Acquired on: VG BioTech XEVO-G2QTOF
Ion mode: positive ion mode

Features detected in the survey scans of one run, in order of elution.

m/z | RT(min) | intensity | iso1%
141.981 | 8.84 | 2.5e2 | -
297.243 | 8.84 | 2.1e2 | -
181.158 | 8.84 | 1.2e2 | -
223.995 | 8.84 | 1.1e2 | -
141.986 | 8.84 | 1.8e2 | -
130.050 | 8.84 | 1.6e2 | -
148.058 | 8.84 | 1.6e2 | -
101.071 | 8.84 | 1.1e2 | -
342.306 | 8.84 | 1.1e2 | -
163.039 | 8.85 | 3.0e2 | -
110.019 | 8.85 | 1.8e2 | -
156.989 | 8.86 | 1.9e2 | -
171.150 | 8.86 | 1.2e2 | -
186.983 | 8.86 | 2.1e2 | -
149.931 | 8.86 | 1.6e2 | -
151.037 | 8.86 | 1.5e2 | -
139.987 | 8.87 | 3.7e2 | -
284.914 | 8.87 | 2.0e2 | -
281.250 | 8.87 | 1.6e2 | -
90.511 | 8.87 | 1.5e2 | -
148.062 | 8.87 | 1.3e2 | -
140.997 | 8.87 | 1.2e2 | -
227.202 | 8.87 | 1.8e2 | -
91.502 | 8.87 | 1.7e2 | -
130.009 | 8.88 | 1.7e2 | -
335.198 | 8.88 | 1.5e2 | -
182.962 | 8.88 | 1.5e2 | -
241.213 | 8.88 | 1.4e2 | -
160.100 | 8.88 | 1.2e2 | -
111.522 | 8.88 | 3.2e2 | -
184.979 | 8.89 | 2.4e2 | -
113.019 | 8.89 | 1.4e2 | -
223.988 | 8.90 | 1.5e2 | -
297.244 | 8.92 | 2.9e2 | -
140.996 | 8.92 | 1.5e2 | -
153.126 | 8.92 | 1.4e2 | -
154.967 | 8.93 | 1.2e2 | -
224.164 | 8.93 | 2.7e2 | -
188.959 | 8.93 | 1.8e2 | -
130.005 | 8.94 | 1.3e2 | -
128.950 | 8.94 | 1.2e2 | -
279.235 | 8.94 | 3.2e2 | -
281.245 | 8.94 | 2.0e2 | -
186.980 | 8.95 | 3.3e2 | -
141.983 | 8.95 | 2.6e2 | -
169.978 | 8.95 | 1.2e2 | -
176.091 | 8.96 | 1.4e2 | -
163.038 | 8.96 | 2.6e2 | -
188.959 | 8.96 | 2.6e2 | -
251.136 | 8.96 | 1.2e2 | -
188.951 | 8.97 | 1.4e2 | -
188.962 | 8.97 | 1.7e2 | -
295.228 | 8.97 | 1.1e2 | -
186.984 | 8.98 | 2.2e2 | -
130.007 | 8.98 | 1.5e2 | -
223.986 | 8.98 | 2.2e2 | -
224.157 | 8.98 | 1.3e2 | -
284.913 | 8.98 | 1.3e2 | -
142.122 | 8.98 | 2.3e2 | -
110.017 | 8.99 | 1.1e2 | -
90.508 | 8.99 | 3.0e2 | -
224.163 | 8.99 | 2.1e2 | -
176.093 | 9.00 | 1.6e2 | -
153.127 | 9.00 | 1.5e2 | -
158.962 | 9.00 | 3.2e2 | -
281.245 | 9.00 | 2.0e2 | -
281.249 | 9.01 | 2.4e2 | -
91.502 | 9.01 | 2.3e2 | -
90.502 | 9.01 | 2.6e2 | -
156.992 | 9.01 | 1.7e2 | -
188.956 | 9.01 | 1.5e2 | -
297.242 | 9.02 | 2.2e2 | -
251.143 | 9.02 | 1.3e2 | -
151.035 | 9.02 | 1.3e2 | -
131.533 | 9.02 | 2.2e2 | -
224.158 | 9.04 | 2.0e2 | -
279.236 | 9.04 | 1.6e2 | -
110.019 | 9.04 | 2.0e2 | -
279.223 | 9.04 | 1.8e2 | -
256.921 | 9.04 | 1.1e2 | -
112.518 | 9.05 | 3.2e2 | -
157.999 | 9.05 | 2.5e2 | -
147.931 | 9.05 | 1.9e2 | -
195.995 | 9.05 | 1.4e2 | -
143.958 | 9.06 | 1.1e2 | -
223.987 | 9.06 | 2.9e2 | -
281.243 | 9.06 | 2.1e2 | -
279.231 | 9.06 | 2.0e2 | -
149.931 | 9.06 | 1.3e2 | -
158.986 | 9.06 | 1.3e2 | -
156.989 | 9.06 | 2.2e2 | -
131.533 | 9.06 | 2.0e2 | -
171.148 | 9.06 | 1.5e2 | -
213.183 | 9.06 | 1.5e2 | -
91.507 | 9.07 | 1.1e2 | -
158.958 | 9.07 | 1.9e2 | -
130.049 | 9.07 | 1.8e2 | -
160.098 | 9.07 | 1.3e2 | -
141.983 | 9.10 | 2.3e2 | -
297.242 | 9.10 | 2.0e2 | -
199.173 | 9.10 | 1.6e2 | -
335.196 | 9.10 | 1.1e2 | -
478.298 | 9.10 | 3.5e2 | -
227.198 | 9.11 | 1.5e2 | -
130.006 | 9.11 | 1.3e2 | -
106.085 | 9.11 | 1.5e2 | -
176.091 | 9.12 | 2.0e2 | -
281.250 | 9.12 | 1.7e2 | -
355.098 | 9.12 | 1.2e2 | -
153.126 | 9.12 | 1.3e2 | -
224.167 | 9.13 | 2.7e2 | -
251.140 | 9.13 | 1.2e2 | -
142.991 | 9.13 | 1.1e2 | -
521.334 | 9.14 | 2.0e2 | -
279.231 | 9.14 | 2.7e2 | -
158.003 | 9.15 | 2.5e2 | -
140.999 | 9.15 | 1.2e2 | -
106.086 | 9.15 | 1.5e2 | -
295.226 | 9.15 | 1.3e2 | -
91.502 | 9.16 | 1.8e2 | -
149.023 | 9.16 | 1.9e2 | -
297.237 | 9.16 | 1.4e2 | -
132.530 | 9.16 | 1.1e2 | -
279.235 | 9.16 | 1.6e2 | -
520.347 | 9.17 | 3.0e2 | 44
110.020 | 9.17 | 2.7e2 | -
241.216 | 9.17 | 1.7e2 | -
224.164 | 9.17 | 3.1e2 | -
200.199 | 9.18 | 3.3e2 | -
91.504 | 9.18 | 2.4e2 | -
142.124 | 9.18 | 2.3e2 | -
140.991 | 9.18 | 1.5e2 | -
255.227 | 9.18 | 1.9e2 | -
149.019 | 9.19 | 1.1e2 | -
112.516 | 9.19 | 2.5e2 | -
158.960 | 9.20 | 1.9e2 | -
101.069 | 9.20 | 1.3e2 | -
200.201 | 9.20 | 2.6e2 | -
143.957 | 9.20 | 1.6e2 | -
160.096 | 9.21 | 1.4e2 | -
190.956 | 9.21 | 1.4e2 | -
284.331 | 9.21 | 2.3e2 | -
188.956 | 9.21 | 2.0e2 | -
251.135 | 9.21 | 1.5e2 | -
158.001 | 9.22 | 2.2e2 | -
91.501 | 9.22 | 2.6e2 | -
223.987 | 9.22 | 1.8e2 | -
158.003 | 9.22 | 1.6e2 | -
163.035 | 9.23 | 2.4e2 | 15
284.908 | 9.23 | 1.8e2 | -
213.188 | 9.23 | 1.2e2 | -
141.982 | 9.24 | 2.3e2 | -
130.046 | 9.24 | 1.8e2 | -
112.519 | 9.24 | 2.8e2 | -
140.994 | 9.24 | 2.3e2 | -
449.105 | 9.24 | 1.3e2 | -
151.033 | 9.24 | 1.8e2 | -
94.045 | 9.27 | 1.9e2 | -
182.960 | 9.27 | 1.4e2 | -
99.511 | 9.27 | 1.2e2 | -
131.532 | 9.28 | 2.5e2 | -
156.991 | 9.28 | 2.1e2 | -
479.290 | 9.28 | 1.8e2 | -
148.058 | 9.28 | 1.5e2 | -
169.977 | 9.28 | 1.4e2 | -
284.909 | 9.28 | 1.3e2 | -
255.228 | 9.28 | 2.1e2 | -
149.930 | 9.28 | 1.7e2 | -
188.951 | 9.28 | 1.2e2 | -
186.957 | 9.28 | 1.1e2 | -
157.999 | 9.29 | 1.6e2 | -
106.085 | 9.29 | 1.2e2 | -
478.280 | 9.30 | 2.6e2 | -
149.927 | 9.30 | 1.6e2 | -
142.123 | 9.30 | 1.5e2 | -
158.987 | 9.30 | 1.5e2 | -
240.157 | 9.30 | 1.2e2 | -
141.985 | 9.31 | 1.3e2 | -
478.298 | 9.31 | 3.4e2 | -
130.050 | 9.31 | 2.5e2 | -
521.342 | 9.31 | 1.8e2 | -
326.380 | 9.32 | 2.7e2 | -
279.227 | 9.32 | 2.2e2 | -
94.044 | 9.33 | 1.4e2 | -
141.982 | 9.33 | 2.3e2 | -
115.962 | 9.33 | 1.2e2 | -
148.062 | 9.34 | 1.1e2 | -
326.378 | 9.34 | 3.6e2 | -
171.149 | 9.34 | 1.2e2 | -
160.094 | 9.34 | 1.1e2 | -
478.297 | 9.34 | 2.5e2 | -
90.509 | 9.34 | 2.4e2 | -
281.250 | 9.35 | 1.7e2 | -
140.997 | 9.36 | 2.2e2 | -
281.247 | 9.36 | 2.0e2 | -
165.980 | 9.36 | 1.2e2 | -
225.185 | 9.36 | 1.4e2 | -
190.957 | 9.36 | 1.7e2 | -
158.002 | 9.37 | 1.8e2 | -
149.927 | 9.37 | 1.5e2 | -
90.507 | 9.37 | 3.7e2 | -
156.991 | 9.37 | 1.7e2 | -
139.983 | 9.39 | 2.6e2 | -
132.533 | 9.39 | 1.3e2 | -
130.049 | 9.40 | 1.5e2 | -
147.933 | 9.40 | 1.5e2 | -
158.000 | 9.40 | 2.2e2 | -
142.120 | 9.40 | 1.5e2 | -
186.978 | 9.41 | 2.6e2 | -
176.091 | 9.41 | 1.4e2 | -
91.504 | 9.41 | 2.4e2 | -
171.148 | 9.42 | 1.5e2 | -
255.227 | 9.42 | 1.4e2 | -
158.958 | 9.42 | 2.0e2 | -
251.140 | 9.44 | 1.4e2 | -
224.160 | 9.45 | 2.1e2 | -
158.005 | 9.45 | 1.2e2 | -
163.038 | 9.46 | 2.5e2 | -
130.011 | 9.46 | 1.1e2 | -
140.995 | 9.46 | 2.5e2 | -
112.518 | 9.46 | 3.5e2 | -
186.982 | 9.46 | 3.3e2 | -
151.036 | 9.46 | 1.4e2 | -
110.017 | 9.46 | 1.2e2 | -
223.988 | 9.47 | 2.0e2 | -
140.990 | 9.47 | 1.5e2 | -
112.520 | 9.48 | 2.6e2 | -
149.933 | 9.48 | 1.6e2 | -
160.096 | 9.48 | 1.3e2 | -
186.977 | 9.48 | 1.4e2 | -
101.071 | 9.48 | 1.4e2 | -
110.020 | 9.48 | 1.7e2 | -
106.088 | 9.48 | 1.4e2 | -
224.163 | 9.49 | 2.5e2 | -
141.980 | 9.49 | 1.9e2 | -
255.232 | 9.49 | 1.8e2 | -
449.111 | 9.49 | 1.4e2 | -
158.957 | 9.49 | 2.0e2 | -
149.929 | 9.50 | 2.1e2 | -
225.195 | 9.50 | 1.3e2 | -
142.988 | 9.50 | 1.3e2 | -
147.929 | 9.50 | 1.8e2 | -
130.007 | 9.50 | 1.3e2 | -
111.518 | 9.51 | 2.2e2 | -
101.070 | 9.51 | 1.7e2 | -
256.917 | 9.51 | 1.2e2 | -
449.102 | 9.51 | 1.1e2 | -
279.233 | 9.52 | 2.6e2 | -
142.124 | 9.52 | 2.3e2 | -
153.128 | 9.52 | 1.3e2 | -
335.198 | 9.52 | 1.4e2 | -
143.958 | 9.53 | 1.4e2 | -
148.059 | 9.54 | 1.7e2 | -
130.048 | 9.54 | 1.7e2 | -
188.962 | 9.54 | 1.5e2 | -
224.163 | 9.54 | 2.7e2 | -
131.533 | 9.54 | 2.5e2 | -
188.954 | 9.54 | 1.6e2 | -
106.084 | 9.55 | 1.2e2 | -
255.229 | 9.55 | 2.3e2 | -
140.993 | 9.55 | 1.9e2 | -
370.402 | 9.55 | 1.6e2 | -
182.963 | 9.56 | 1.7e2 | -
251.144 | 9.57 | 1.1e2 | -
281.245 | 9.57 | 2.5e2 | -
115.960 | 9.57 | 1.1e2 | -
195.994 | 9.57 | 1.3e2 | -
213.183 | 9.57 | 1.2e2 | -
255.239 | 9.58 | 1.4e2 | -
112.517 | 9.58 | 2.8e2 | -
223.987 | 9.59 | 2.2e2 | -
142.989 | 9.59 | 1.6e2 | -
158.960 | 9.59 | 2.2e2 | -
91.507 | 9.59 | 2.1e2 | -
131.531 | 9.59 | 1.9e2 | -
106.084 | 9.59 | 1.2e2 | -
190.955 | 9.62 | 2.6e2 | -
154.964 | 9.62 | 1.2e2 | -
131.533 | 9.62 | 1.7e2 | -
149.932 | 9.62 | 1.5e2 | -
283.265 | 9.63 | 2.0e2 | -
279.228 | 9.63 | 1.6e2 | -
279.233 | 9.63 | 3.0e2 | -
182.963 | 9.63 | 2.2e2 | -
251.138 | 9.63 | 1.3e2 | -
355.107 | 9.64 | 1.2e2 | -
112.517 | 9.64 | 2.3e2 | -
142.123 | 9.64 | 2.3e2 | -
281.250 | 9.65 | 2.9e2 | -
224.172 | 9.65 | 1.6e2 | -
85.076 | 9.65 | 1.3e2 | -
160.094 | 9.65 | 1.8e2 | -
286.902 | 9.65 | 1.2e2 | -
171.146 | 9.65 | 1.2e2 | -
113.017 | 9.66 | 3.4e2 | -
110.020 | 9.66 | 2.1e2 | -
114.015 | 9.66 | 1.4e2 | -
142.992 | 9.66 | 1.3e2 | -
115.965 | 9.66 | 1.2e2 | -
163.038 | 9.66 | 2.8e2 | -
355.419 | 9.66 | 1.7e2 | -
140.995 | 9.67 | 2.0e2 | -
255.239 | 9.67 | 1.9e2 | -
158.962 | 9.67 | 1.7e2 | -
130.049 | 9.67 | 1.5e2 | -
224.159 | 9.67 | 2.5e2 | -
297.244 | 9.67 | 1.5e2 | -
94.044 | 9.67 | 1.2e2 | -
149.023 | 9.68 | 1.4e2 | -
158.001 | 9.68 | 1.3e2 | -
223.985 | 9.68 | 1.8e2 | -
195.996 | 9.68 | 1.4e2 | -
101.070 | 9.69 | 1.8e2 | -
151.036 | 9.69 | 1.3e2 | -
182.965 | 9.69 | 1.1e2 | -
224.164 | 9.70 | 2.9e2 | -
255.233 | 9.70 | 2.6e2 | -
297.239 | 9.70 | 1.3e2 | -
156.989 | 9.70 | 1.9e2 | -
91.503 | 9.71 | 2.4e2 | -
128.107 | 9.71 | 1.1e2 | -
223.992 | 9.72 | 1.7e2 | -
149.930 | 9.72 | 1.8e2 | -
284.911 | 9.72 | 1.6e2 | -
160.098 | 9.72 | 1.4e2 | -
158.005 | 9.73 | 1.2e2 | -
131.533 | 9.73 | 2.3e2 | -
142.123 | 9.73 | 2.1e2 | -
163.041 | 9.73 | 1.4e2 | -
182.964 | 9.73 | 1.4e2 | -
171.145 | 9.73 | 1.2e2 | -
283.269 | 9.74 | 1.3e2 | -
110.022 | 9.74 | 1.2e2 | -
158.959 | 9.75 | 1.6e2 | -
224.161 | 9.75 | 2.6e2 | -
176.093 | 9.75 | 1.4e2 | -
99.512 | 9.75 | 1.2e2 | -
151.035 | 9.75 | 1.2e2 | -
190.958 | 9.76 | 2.1e2 | -
182.960 | 9.76 | 1.8e2 | -
130.050 | 9.76 | 1.7e2 | -
110.018 | 9.76 | 1.4e2 | -
165.982 | 9.76 | 1.5e2 | -
190.963 | 9.76 | 1.1e2 | -
223.988 | 9.79 | 2.2e2 | -
188.958 | 9.79 | 1.9e2 | -
354.404 | 9.79 | 1.7e2 | -
132.529 | 9.79 | 1.5e2 | -
102.033 | 9.79 | 1.4e2 | -
283.264 | 9.80 | 2.1e2 | -
148.058 | 9.80 | 1.9e2 | -
176.089 | 9.80 | 1.3e2 | -
151.031 | 9.80 | 1.3e2 | -
114.014 | 9.80 | 1.2e2 | -
253.218 | 9.80 | 1.2e2 | -
160.983 | 9.80 | 1.2e2 | -
454.297 | 9.81 | 2.1e2 | -
188.955 | 9.81 | 1.3e2 | -
110.019 | 9.82 | 2.5e2 | -
140.995 | 9.82 | 2.8e2 | -
277.177 | 9.82 | 1.7e2 | -
131.530 | 9.82 | 1.8e2 | -
156.988 | 9.82 | 1.6e2 | -
90.507 | 9.83 | 3.3e2 | -
158.989 | 9.83 | 1.5e2 | -
160.093 | 9.83 | 1.3e2 | -
171.145 | 9.83 | 1.1e2 | -
151.032 | 9.83 | 1.4e2 | -
283.258 | 9.83 | 1.1e2 | -
279.235 | 9.84 | 2.0e2 | -
147.931 | 9.84 | 1.7e2 | -
255.231 | 9.84 | 3.6e2 | -
158.962 | 9.84 | 2.0e2 | -
190.960 | 9.84 | 1.7e2 | -
327.178 | 9.84 | 1.2e2 | -
99.513 | 9.84 | 1.2e2 | -
91.502 | 9.85 | 2.9e2 | -
141.983 | 9.85 | 2.3e2 | -
94.045 | 9.85 | 1.5e2 | -
142.991 | 9.85 | 1.2e2 | -
131.537 | 9.85 | 1.1e2 | -
279.231 | 9.86 | 1.9e2 | -
156.992 | 9.86 | 1.5e2 | -
153.127 | 9.86 | 1.5e2 | -
496.353 | 9.87 | 2.1e2 | -
132.530 | 9.87 | 1.4e2 | -
128.106 | 9.87 | 1.2e2 | -
163.039 | 9.87 | 2.4e2 | -
281.250 | 9.87 | 2.1e2 | -
140.990 | 9.87 | 1.4e2 | -
284.911 | 9.87 | 2.4e2 | -
381.084 | 9.87 | 1.1e2 | -
139.979 | 9.88 | 1.1e2 | -
195.995 | 9.88 | 1.5e2 | -
158.002 | 9.88 | 1.1e2 | -
148.061 | 9.89 | 1.4e2 | -
297.241 | 9.89 | 1.5e2 | -
156.988 | 9.89 | 1.2e2 | -
143.957 | 9.89 | 1.1e2 | -
130.048 | 9.89 | 1.6e2 | -
